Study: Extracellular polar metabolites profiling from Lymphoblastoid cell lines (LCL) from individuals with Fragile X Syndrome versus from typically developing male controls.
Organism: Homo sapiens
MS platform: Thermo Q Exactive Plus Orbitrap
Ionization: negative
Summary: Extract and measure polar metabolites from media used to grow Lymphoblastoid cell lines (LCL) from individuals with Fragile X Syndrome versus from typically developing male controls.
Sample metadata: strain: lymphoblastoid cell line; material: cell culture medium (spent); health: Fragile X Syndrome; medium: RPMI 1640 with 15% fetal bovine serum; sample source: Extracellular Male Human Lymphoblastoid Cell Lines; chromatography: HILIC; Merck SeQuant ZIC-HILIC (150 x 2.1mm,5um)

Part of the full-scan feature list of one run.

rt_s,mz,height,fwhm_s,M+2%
548,133.013,4.9e4,12,-
549,99.007,3.6e5,9,-
549,178.902,1.4e5,39,-
549,216.944,9.5e4,12,-
549,103.039,8.8e4,16,-
549,275.014,7.7e4,10,-
549,140.965,6.2e4,19,-
549,264.946,6.1e4,15,-
549,160.892,4.7e4,39,-
549,154.946,4.4e4,20,-
549,196.022,4.3e4,12,-
551,253.032,2.8e5,13,11
551,274.105,2.4e5,11,-
551,157.013,1.7e5,28,-
551,91.930,6.8e4,78,-
551,132.011,6.4e4,12,-
551,148.062,5.9e4,9,-
551,122.966,5.8e4,17,-
551,228.932,5.7e4,16,-
551,323.029,5.6e4,10,-
551,98.035,5.0e4,17,-
551,96.984,4.8e4,36,-
551,188.093,4.6e4,7,-
551,153.066,4.3e4,6,-
552,74.992,1.9e5,41,-
552,404.105,1.5e5,19,-
552,234.872,1.4e5,30,-
552,162.959,9.0e4,19,-
552,180.957,7.1e4,17,-
552,135.030,6.8e4,10,-
552,104.024,4.8e4,7,-
554,606.075,5.4e4,13,-
555,98.023,3.6e5,6,-
555,174.066,8.7e4,13,-
555,200.057,8.7e4,17,-
555,199.062,8.3e4,7,-
555,169.051,7.7e4,9,-
555,142.040,6.8e4,6,-
555,172.051,6.8e4,6,-
555,296.038,6.6e4,17,-
555,185.046,6.6e4,7,-
555,211.073,6.4e4,9,-
555,162.078,6.0e4,23,-
555,224.094,5.4e4,4,-
555,227.105,4.9e4,7,-
555,193.072,4.8e4,9,-
555,215.093,4.8e4,6,-
555,232.084,4.6e4,8,-
555,269.116,4.4e4,6,-
557,258.038,5.1e4,9,-
558,118.932,4.6e4,22,-
558,131.045,4.4e4,7,-
560,227.936,1.4e5,12,-
560,300.991,9.7e4,12,-
560,166.995,8.7e4,13,-
560,229.992,8.2e4,9,-
560,368.882,7.7e4,10,52
560,109.076,5.1e4,51,-
561,244.939,3.5e5,11,-
561,278.997,6.5e4,12,-
561,262.994,5.9e4,10,-
561,366.881,5.1e4,9,-
561,98.966,5.1e4,10,-
561,245.939,5.1e4,9,-
561,156.959,4.9e4,7,-
561,201.948,4.9e4,7,-
561,365.882,4.7e4,10,-
561,362.884,4.6e4,10,-
561,253.987,4.4e4,13,-
562,251.944,6.3e4,10,-
562,80.010,4.4e4,35,-
562,220.083,4.2e4,6,-
563,501.024,2.0e5,8,-
563,523.006,1.3e5,7,13
563,534.961,1.1e5,9,59
563,544.987,6.4e4,8,16
563,556.943,5.8e4,9,51
563,522.990,4.4e4,9,-
564,200.949,3.2e5,12,-
564,151.983,3.0e5,12,-
564,78.958,1.6e5,9,-
564,240.015,7.8e4,10,-
564,122.007,5.3e4,9,-
564,117.996,5.0e4,7,-
564,226.929,4.6e4,9,-
565,185.931,2.7e5,9,-
565,132.905,2.5e5,9,-
565,251.910,2.2e5,8,-
565,338.942,2.0e5,8,-
565,141.959,1.6e5,9,-
565,100.932,1.5e5,12,-
565,276.941,1.1e5,8,-
565,74.006,6.4e4,12,-
565,116.910,4.2e4,6,-
567,193.035,1.2e5,33,-
567,160.062,1.0e5,12,-
567,216.853,9.0e4,7,-
567,124.006,7.9e4,10,-
567,380.957,7.3e4,5,-
567,239.004,5.2e4,11,-
